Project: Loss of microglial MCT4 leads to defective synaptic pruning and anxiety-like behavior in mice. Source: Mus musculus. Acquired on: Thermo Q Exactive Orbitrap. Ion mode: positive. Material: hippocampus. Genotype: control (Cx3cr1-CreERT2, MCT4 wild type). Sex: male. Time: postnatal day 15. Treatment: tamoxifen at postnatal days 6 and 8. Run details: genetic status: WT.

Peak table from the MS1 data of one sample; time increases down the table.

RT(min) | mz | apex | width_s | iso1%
3.13 | 664.458 | 4.5e3 | 5 | -
3.13 | 89.507 | 3.9e3 | 7 | -
3.13 | 680.481 | 3.7e3 | 8 | 46
3.13 | 685.437 | 3.5e3 | 5 | -
3.13 | 330.247 | 3.0e3 | 3 | -
3.13 | 84.945 | 2.9e3 | 5 | -
3.13 | 379.300 | 2.6e3 | 3 | -
3.14 | 170.097 | 4.4e5 | 15 | -
3.14 | 74.071 | 4.7e4 | 4 | -
3.14 | 522.356 | 3.4e4 | 17 | -
3.14 | 86.097 | 3.3e4 | 3 | -
3.14 | 74.097 | 2.6e4 | 2 | -
3.14 | 296.295 | 8.9e3 | 2 | -
3.14 | 207.124 | 8.9e3 | 34 | -
3.14 | 363.305 | 6.8e3 | 2 | -
3.14 | 87.399 | 4.0e3 | 5 | -
3.14 | 156.042 | 3.9e3 | 7 | -
3.14 | 454.293 | 3.7e3 | 7 | -
3.14 | 90.177 | 3.7e3 | 8 | -
3.14 | 138.058 | 3.4e3 | 11 | -
3.14 | 288.290 | 2.7e3 | 19 | -
3.14 | 104.107 | 9.7e4 | 4 | -
3.14 | 116.107 | 5.5e4 | 26 | -
3.14 | 122.925 | 3.9e4 | 8 | -
3.14 | 84.058 | 1.8e4 | 9 | -
3.14 | 365.321 | 1.3e4 | 3 | 24
3.14 | 114.092 | 1.0e4 | 29 | -
3.14 | 106.951 | 9.9e3 | 8 | -
3.14 | 88.112 | 7.7e3 | 3 | -
3.14 | 102.068 | 7.2e3 | 8 | -
3.14 | 206.886 | 6.6e3 | 3 | -
3.14 | 100.076 | 4.5e3 | 11 | -
3.14 | 107.070 | 3.7e3 | 8 | -
3.14 | 90.055 | 2.4e3 | 11 | -
3.15 | 146.981 | 5.1e5 | 4 | -
3.15 | 90.977 | 2.1e4 | 7 | -
3.15 | 274.873 | 1.4e4 | 4 | -
3.15 | 258.900 | 9.7e3 | 4 | -
3.15 | 367.336 | 9.4e3 | 6 | 26
3.15 | 242.926 | 6.8e3 | 4 | -
